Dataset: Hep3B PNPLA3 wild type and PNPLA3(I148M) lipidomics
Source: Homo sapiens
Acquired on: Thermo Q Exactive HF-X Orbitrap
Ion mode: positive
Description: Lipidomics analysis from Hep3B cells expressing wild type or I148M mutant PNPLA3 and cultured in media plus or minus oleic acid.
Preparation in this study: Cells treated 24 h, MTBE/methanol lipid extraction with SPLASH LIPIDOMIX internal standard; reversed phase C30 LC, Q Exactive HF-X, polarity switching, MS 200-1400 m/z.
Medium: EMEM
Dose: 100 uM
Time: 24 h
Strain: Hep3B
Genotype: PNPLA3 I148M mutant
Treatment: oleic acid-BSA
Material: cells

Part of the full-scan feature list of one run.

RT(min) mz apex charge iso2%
12.17 793.593 5.1e6 - -
12.17 502.498 5.0e6 1 -
12.17 613.519 4.4e6 1 -
12.17 576.475 3.9e6 1 -
12.17 776.516 1.9e6 - -
12.17 282.279 1.5e6 - -
12.17 824.606 1.2e6 - -
12.17 1500.095 1.1e6 1 68
12.17 724.604 8.5e5 - -
12.17 1113.985 8.3e5 1 -
12.17 848.617 8.1e5 1 -
12.17 695.644 7.6e5 - -
12.17 686.201 7.1e5 - -
12.17 1292.048 7.0e5 - -
12.17 604.537 6.7e5 - -
12.18 1076.031 3.5e6 1 32
12.18 667.613 1.6e6 1 30
12.18 699.603 1.2e6 - -
12.18 1635.525 9.6e5 1 -
12.18 672.525 8.6e5 - -
12.18 490.498 7.6e5 - -
12.18 1313.107 7.1e5 1 -
12.18 1508.067 6.7e5 - -
12.18 438.378 6.5e5 - -
12.19 582.556 4.2e6 1 -
12.19 890.656 1.7e6 - -
12.19 526.431 1.6e6 - -
12.19 639.534 6.9e5 - -
12.21 1124.976 2.3e6 1 -
12.21 702.535 1.3e6 - -
12.21 864.573 9.1e5 - -
12.21 767.626 6.9e5 - -
12.21 565.518 6.1e5 - -
12.22 719.608 1.1e6 1 -
12.22 526.519 8.8e5 - -
12.24 776.545 5.3e6 1 12
12.24 665.598 1.3e6 - -
12.24 657.592 1.1e6 1 -
12.24 718.645 1.0e6 - -
12.24 644.494 1.0e6 - -
12.24 1078.724 1.0e6 1 -
12.24 746.652 9.5e5 - -
12.24 693.686 6.9e5 1 -
12.24 674.511 6.4e5 - -
12.25 838.558 5.9e6 1 -
12.25 686.627 4.2e6 - -
12.25 836.543 3.3e6 - -
12.25 658.540 2.9e6 1 -
12.25 918.606 2.7e6 1 28
12.25 682.653 2.4e6 - -
12.25 591.534 2.2e6 1 -
12.25 641.550 2.1e6 1 -
12.25 570.457 1.9e6 - -
12.25 582.509 1.6e6 1 -
12.25 901.578 1.1e6 - -
12.25 512.415 9.3e5 - -
12.25 311.258 9.2e5 - -
12.25 246.101 8.7e5 - -
12.25 659.513 6.9e5 - -
12.25 653.550 6.0e5 - -
12.27 723.601 1.7e6 - -
12.27 886.632 1.4e6 1 22
12.27 663.495 1.3e6 1 -
12.27 679.469 9.9e5 - -
12.27 468.389 8.0e5 - -
12.28 665.655 2.0e6 1 -
12.30 837.546 1.5e6 - -
12.30 801.609 6.3e5 1 -
12.31 730.682 1.1e6 - -
12.31 561.449 6.7e5 - -
12.31 700.606 6.2e5 - -
12.33 742.574 1.7e6 1 -
12.33 729.660 1.2e6 - -
12.33 313.321 7.0e5 - -
12.34 844.584 2.3e6 1 -
12.34 274.274 1.6e6 - -
12.34 707.604 1.0e6 - -
12.34 833.652 9.6e5 - -
12.34 666.601 7.6e5 - -
12.36 702.621 6.6e6 1 -
12.36 482.405 1.2e6 - -
12.36 702.651 1.2e6 - -
12.36 613.480 1.0e6 - -
12.36 584.473 9.6e5 - -
12.36 746.672 8.6e5 - -
12.36 608.524 8.5e5 - -
12.36 683.656 7.2e5 - -
12.37 685.624 7.8e6 - -
12.37 614.483 1.9e6 1 -
12.37 587.464 1.8e6 1 -
12.37 683.608 1.6e6 - -
12.37 687.631 1.3e6 1 -
12.37 790.575 7.6e5 - -
12.37 821.584 7.5e5 - -
12.39 681.650 5.0e6 - -
12.39 577.519 1.9e6 1 -
12.39 745.656 1.8e6 - -
12.39 586.517 1.4e6 1 -
12.39 540.447 1.1e6 - -
12.39 802.560 7.1e5 - -
12.40 452.394 6.7e5 - -
12.42 882.597 2.1e6 1 -
12.42 632.524 8.4e5 - -
12.43 858.597 3.5e6 1 -
12.43 744.589 3.2e6 1 -
12.43 856.581 2.7e6 1 -
12.43 780.589 1.3e6 - -
12.45 546.524 3.0e6 1 -
12.45 820.620 1.4e6 - -
12.45 227.070 1.2e6 - -
12.46 757.620 4.7e6 1 -
12.46 728.783 4.5e6 - -
12.46 1465.171 2.9e6 1 -
12.46 564.535 2.8e6 1 -
12.46 1544.158 2.4e6 1 -
12.46 1569.162 2.2e6 1 -
12.46 772.522 2.0e6 - -
12.46 741.439 1.9e6 - -
12.48 933.624 2.1e6 - -
12.48 655.565 2.0e6 - -
12.48 734.188 1.6e6 - -
12.49 1506.141 3.1e6 - -
12.49 1491.186 2.8e6 - -
12.49 1596.189 2.8e6 - -
12.49 1517.131 2.3e6 1 -
12.49 1502.116 2.1e6 - -
12.49 932.621 2.0e6 - -
12.49 735.937 1.4e6 - -
12.50 740.425 4.1e6 - -
12.52 1531.150 1.5e6 2 -
12.53 755.477 5.9e6 - -
12.53 1900.953 3.2e6 - -
12.53 761.973 3.2e6 - -
12.53 1887.947 2.5e6 - -
12.53 765.599 2.2e6 - -
12.55 1900.455 3.8e6 1 -
12.55 629.550 3.6e6 - -
12.55 761.738 2.7e6 - -
12.55 798.539 1.9e6 - -
12.55 302.789 1.7e6 - -
12.56 906.606 4.0e6 - -
12.56 1151.364 2.7e6 2 -
12.56 772.073 1.8e6 - -
12.56 780.059 1.7e6 - -
12.58 760.479 8.2e6 2 -
12.58 760.970 5.7e6 - -
12.58 760.758 4.5e6 - -
12.58 761.192 2.5e6 - -
12.58 1528.130 2.4e6 - -
12.59 1529.134 4.2e6 - -
12.59 761.961 1.9e6 - -
12.61 214.386 4.4e6 - -
12.61 761.991 1.6e6 - -
12.62 767.773 5.8e6 - -
12.62 1913.957 3.9e6 - -
12.62 771.576 1.9e6 - -
12.62 756.471 1.6e6 - -
12.63 1530.138 1.9e6 - -
12.65 214.389 5.4e6 - -
12.66 1926.969 2.4e6 - -
12.66 1953.484 1.5e6 - -
12.68 780.187 8.4e6 - -
12.68 692.522 5.6e6 1 -
12.68 794.108 4.1e6 - -
12.68 651.534 3.8e6 - -
12.69 793.093 7.9e6 - -
12.69 786.465 4.5e6 1 -
12.69 786.439 3.0e6 3 -
12.69 1939.977 2.8e6 - -
12.71 786.192 3.4e6 1 -
12.71 910.645 2.4e6 - -
12.71 313.273 1.6e6 - -
12.72 787.007 4.3e6 1 -
12.73 781.178 4.6e6 - -
12.73 840.574 3.9e6 1 -
12.73 631.566 2.5e6 - -
12.73 1571.178 2.3e6 - -
12.73 302.793 1.9e6 - -
12.73 1481.123 1.5e6 - -
12.75 786.988 3.1e6 2 -
12.75 908.623 2.8e6 - -
12.75 798.092 2.2e6 - -
12.76 786.736 4.3e6 - -
12.78 1570.174 1.8e6 - -
12.79 1436.068 7.0e6 1 46
12.79 936.661 2.9e6 - -
12.79 1651.175 2.2e6 1 -
12.81 606.553 5.5e6 - -
12.81 740.520 3.5e6 - -
12.81 865.579 3.4e6 - -
12.81 814.559 2.3e6 - -
12.82 214.386 4.4e6 - -
12.83 1596.193 3.6e6 - -
12.83 756.553 2.4e6 1 -
12.83 302.790 1.6e6 - -
12.85 1890.419 1.4e6 - -
12.86 214.390 3.1e6 - -
12.86 1598.201 2.3e6 - -
12.88 1889.916 2.3e6 - -
12.89 1881.396 2.5e6 1 -
12.89 744.430 1.9e6 2 -
12.91 1861.377 2.5e6 - -
12.91 1510.088 2.0e6 1 -
12.91 773.587 1.6e6 - -
12.91 1868.391 1.5e6 2 -
12.92 738.650 4.7e6 - -
12.92 750.526 4.3e6 - -
12.92 764.542 3.0e6 - -
12.92 1860.876 2.9e6 - -
12.92 1597.195 2.9e6 - -
12.92 1881.896 2.7e6 - -
12.92 751.544 1.8e6 - -
12.95 1599.205 1.2e6 - -
12.97 1541.121 1.6e6 - -
12.97 786.734 1.5e6 - -
12.99 1535.098 2.3e6 - -
12.99 1000.900 2.2e6 - -
12.99 654.553 2.2e6 - -
13.01 1562.115 7.9e6 1 55
13.01 1578.148 2.9e6 1 -
13.01 579.535 2.8e6 1 -
13.01 1917.392 1.4e6 - -
13.01 732.587 1.0e6 - -
13.02 1005.854 2.3e6 1 -
13.02 1909.380 1.9e6 - -
13.02 1919.878 1.8e6 2 -
13.02 1929.896 1.6e6 1 -
13.02 908.620 9.8e5 - -
13.02 1922.890 7.0e5 - -
13.04 762.369 4.6e6 - -
13.04 774.813 4.4e6 - -
13.04 763.356 2.3e6 - -
13.04 214.389 2.2e6 - -
13.04 1908.879 2.2e6 1 -
13.04 775.833 2.2e6 - -
13.04 768.166 2.0e6 - -
13.04 769.450 1.5e6 - -
13.05 963.905 4.0e6 1 -
13.05 1932.376 1.5e6 1 -
13.05 341.305 1.5e6 - -
13.05 1589.135 1.1e6 - -
13.07 1558.096 7.8e6 1 49
13.07 806.506 1.6e6 - -
13.07 793.564 1.5e6 - -
13.07 852.506 9.2e5 - -
13.07 1503.118 8.9e5 - -
13.08 820.583 7.3e6 1 -
13.08 631.565 2.0e6 - -
13.08 1930.403 1.5e6 - -
13.08 1916.390 1.1e6 - -
13.08 721.547 9.3e5 - -
13.09 1486.083 2.9e6 1 -
13.09 1545.113 1.7e6 - -
13.09 534.524 1.3e6 - -
13.11 552.535 1.6e6 - -
13.11 540.534 1.4e6 - -
13.13 750.592 4.1e6 - -
13.13 653.549 3.4e6 - -
13.13 760.648 2.4e6 - -
13.13 828.573 1.0e6 - -
13.13 1588.130 9.8e5 - -
13.14 733.621 7.9e6 1 -
13.14 787.688 2.2e6 - -
13.14 787.671 1.7e6 - -
13.14 766.752 1.6e6 - -
13.14 1585.121 1.5e6 1 -
13.14 755.480 8.7e5 - -
13.14 340.293 7.8e5 - -
13.14 1478.114 7.2e5 - -
13.15 658.540 7.3e6 1 -
13.15 777.564 3.1e6 - -
13.15 799.544 1.8e6 1 -
13.15 1576.139 1.3e6 1 -
13.15 311.237 5.9e5 - -
13.17 732.589 1.1e6 - -
13.17 737.581 9.4e5 - -
13.17 719.576 6.3e5 - -
13.18 816.576 7.4e6 - -
13.18 339.289 3.9e6 - -
13.18 667.529 3.5e6 1 -
13.18 866.589 2.5e6 1 -
13.18 832.582 1.9e6 - -
13.18 1449.089 1.5e6 1 -
13.18 786.490 1.4e6 - -
13.18 663.495 1.3e6 - -
13.18 814.557 9.1e5 - -
13.18 775.562 7.3e5 - -
13.18 679.469 6.7e5 - -
13.18 786.418 6.5e5 - -
13.20 786.532 3.1e6 1 -
13.20 550.628 1.5e6 - -
13.20 385.273 1.3e6 - -
13.20 1522.172 8.8e5 - -
13.20 850.565 6.5e5 - -
13.20 730.538 6.3e5 - -
13.21 689.511 4.3e6 1 -
13.21 824.556 3.2e6 1 -
13.21 705.485 2.8e6 1 25
13.21 787.518 1.8e6 - -
13.21 1475.105 1.8e6 1 61
13.21 786.197 9.2e5 - -
13.21 858.598 7.6e5 1 -
13.21 870.552 6.9e5 - -
13.23 876.570 8.0e5 - -
13.23 811.652 7.4e5 - -
13.24 817.579 3.2e6 - -
13.24 830.638 1.8e6 - -
13.24 795.607 1.1e6 - -
13.24 786.466 1.0e6 - -
13.24 1553.134 7.6e5 - -
13.24 1533.156 7.2e5 - -
13.26 753.549 2.3e6 - -
13.26 1534.099 1.1e6 1 -
13.26 786.996 6.3e5 - -
13.26 1527.118 6.0e5 - -
13.27 1488.100 3.1e6 1 46
13.27 1335.849 1.0e6 1 -
13.27 745.516 6.5e5 - -
13.29 766.535 5.8e6 1 -
13.29 752.558 1.3e6 - -
13.29 831.640 1.1e6 - -
13.29 1506.138 1.1e6 1 -
13.29 788.520 1.0e6 - -
13.29 551.503 8.8e5 - -
13.29 551.631 7.0e5 - -
13.29 468.389 6.7e5 - -
13.29 738.649 6.6e5 - -
13.30 809.650 3.3e6 1 -
13.30 566.550 1.9e6 1 -
13.30 313.273 1.9e6 - -
13.30 1518.144 9.6e5 1 -
13.30 591.534 8.5e5 - -
13.30 786.759 7.1e5 - -
13.30 1352.875 6.9e5 1 -
13.32 1148.765 1.9e6 1 34
13.32 1482.903 1.5e6 1 32
13.32 833.586 1.0e6 - -
13.32 804.575 8.3e5 - -
13.32 826.558 7.5e5 - -
13.32 841.580 6.7e5 - -
13.32 796.076 6.3e5 - -
13.32 708.609 6.0e5 - -
13.33 842.589 8.8e5 1 -
13.33 772.641 8.7e5 - -
13.33 934.637 7.9e5 - -
13.33 838.556 7.2e5 - -
13.34 282.279 1.3e6 - -
13.36 779.564 3.2e6 1 -
13.36 802.576 6.2e5 1 -
13.38 891.596 3.0e6 1 21
13.38 771.635 1.3e6 - -
13.38 829.678 1.3e6 - -
13.38 804.621 9.7e5 - -
13.39 783.571 7.4e6 - -
13.39 818.606 5.6e6 1 -
13.39 759.637 1.6e6 - -
13.39 1005.856 1.6e6 - -
13.39 913.578 1.2e6 1 -
13.39 840.577 1.1e6 - -
13.39 1028.923 9.8e5 1 -
13.39 944.557 6.7e5 1 -
13.41 1279.825 2.7e6 1 30
13.41 798.541 2.1e6 - -
13.42 805.578 8.9e5 - -
13.42 730.682 6.3e5 1 -
13.43 834.598 5.3e6 1 -
13.43 745.657 1.5e6 1 -
13.43 1027.912 9.4e5 - -
13.43 799.600 9.2e5 - -
13.43 830.681 6.8e5 - -
13.45 1106.756 2.9e6 1 29
13.45 1349.059 1.1e6 1 50
13.45 729.658 1.0e6 - -
13.45 767.603 7.6e5 - -
13.45 1123.781 7.0e5 - -
13.45 538.539 6.6e5 - -
13.47 724.604 1.1e6 - -
13.47 1323.043 7.3e5 1 52
13.48 745.622 8.1e6 1 14
13.48 563.464 6.6e6 1 -
13.48 1103.940 2.0e6 1 33
13.48 579.438 1.6e6 1 -
13.48 600.468 1.3e6 - -
13.48 1309.836 1.3e6 1 -
13.48 760.504 1.0e6 - -
13.48 848.618 8.1e5 1 -
13.48 700.606 6.5e5 - -
13.50 1129.955 4.7e6 1 37
13.50 558.509 2.6e6 1 -
13.50 523.472 1.5e6 1 -
13.50 666.601 9.9e5 - -
13.50 1375.074 9.4e5 1 -
13.51 806.569 3.3e6 1 -
13.51 790.615 6.1e5 - -
13.53 986.714 1.5e6 1 25
13.54 605.454 7.9e6 1 13
13.54 549.487 7.2e6 1 9
13.54 285.242 5.5e6 1 -
13.54 1151.016 1.8e6 1 -
13.54 850.631 1.0e6 - -
